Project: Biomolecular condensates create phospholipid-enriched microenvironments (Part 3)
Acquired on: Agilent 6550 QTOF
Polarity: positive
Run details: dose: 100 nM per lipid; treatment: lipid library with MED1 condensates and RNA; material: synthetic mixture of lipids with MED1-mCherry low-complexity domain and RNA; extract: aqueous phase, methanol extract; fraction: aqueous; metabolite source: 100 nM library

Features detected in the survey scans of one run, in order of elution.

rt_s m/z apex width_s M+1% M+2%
8 363.287 1.3e3 10 - -
10 288.252 1.3e3 21 - -
10 261.188 9.7e2 10 - -
11 239.236 1.2e3 10 - -
11 81.069 1.2e3 16 - -
11 226.187 1.1e3 6 - -
12 318.263 1.4e3 10 - -
12 402.286 1.0e3 10 - -
13 372.345 2.2e3 10 - -
13 411.384 2.2e3 20 - -
13 495.477 1.3e3 5 - -
14 246.207 9.4e2 13 - -
15 525.467 1.1e3 8 - -
16 430.386 1.3e3 21 - -
16 43.017 1.3e3 7 - -
16 223.205 1.2e3 7 - -
16 174.148 1.1e3 8 - -
16 385.309 2.0e3 17 - -
16 141.127 1.7e3 27 - -
16 392.286 1.6e3 8 - -
16 169.159 1.5e3 18 - -
16 315.227 1.4e3 9 - -
16 369.270 1.3e3 8 - -
16 497.473 1.3e3 8 - -
16 329.238 1.3e3 13 - -
16 204.160 1.2e3 16 - -
16 293.175 1.2e3 15 - -
18 170.088 1.3e3 5 - -
18 307.227 1.1e3 9 - -
18 218.175 1.1e3 6 - -
18 441.372 2.2e3 16 - -
18 327.225 1.7e3 22 - -
18 538.483 1.5e3 16 - -
18 472.397 1.4e3 9 - -
20 154.124 1.7e3 10 - -
20 149.133 1.6e3 14 - -
20 398.291 1.4e3 8 - -
20 481.431 1.4e3 7 - -
20 524.537 1.4e3 25 - -
20 225.221 1.2e3 18 - -
20 145.086 1.1e3 19 - -
21 413.379 2.0e3 13 - -
21 411.319 1.5e3 19 - -
21 304.249 1.4e3 12 - -
21 483.458 1.3e3 12 - -
21 354.267 1.0e3 9 - -
22 416.301 1.3e3 15 - -
22 299.193 1.1e3 14 - -
22 523.475 1.0e3 23 - -
22 335.221 1.0e3 7 - -
23 83.085 1.6e3 11 - -
23 443.352 1.2e3 22 - -
23 415.359 1.1e3 6 - -
24 260.150 1.8e3 17 - -
24 111.044 1.7e3 11 - -
24 314.198 1.4e3 10 - -
24 387.328 1.3e3 20 - -
24 159.157 1.3e3 15 - -
24 439.351 1.1e3 5 - -
25 388.268 1.7e3 14 - -
25 360.310 1.2e3 10 - -
26 472.363 1.4e3 6 - -
26 500.430 1.3e3 9 - -
26 163.148 1.2e3 6 - -
26 301.214 1.1e3 9 - -
26 471.420 9.8e2 9 - -
27 135.116 2.2e3 8 - -
27 372.345 1.8e3 8 - -
27 259.207 1.6e3 13 - -
27 393.335 1.6e3 6 - -
27 580.563 1.1e3 17 - -
28 481.430 1.7e3 8 - -
28 97.101 1.5e3 8 - -
28 307.226 1.3e3 10 - -
28 479.446 1.3e3 10 - -
28 472.398 1.2e3 7 - -
28 510.519 1.1e3 6 - -
29 427.387 1.8e3 14 - -
29 398.293 1.3e3 5 - -
29 413.416 1.2e3 6 - -
29 467.448 1.2e3 6 - -
29 495.443 1.2e3 5 - -
29 384.277 1.2e3 23 - -
29 345.284 1.2e3 13 - -
29 442.422 1.2e3 8 - -
29 424.381 1.2e3 17 - -
29 552.499 1.1e3 6 - -
29 346.223 1.0e3 10 - -
29 511.452 1.0e3 16 - -
29 226.186 9.8e2 7 - -
30 196.136 1.5e3 21 - -
30 91.054 1.3e3 6 - -
31 245.193 9.8e2 9 - -
35 171.138 3.7e4 44 - -
36 209.189 3.4e4 42 - -
36 239.159 3.0e4 10 - -
36 271.227 2.3e4 4 - -
37 952.172 2.8e4 8 - -
37 433.103 2.7e4 4 - -
38 199.169 3.1e4 45 - -
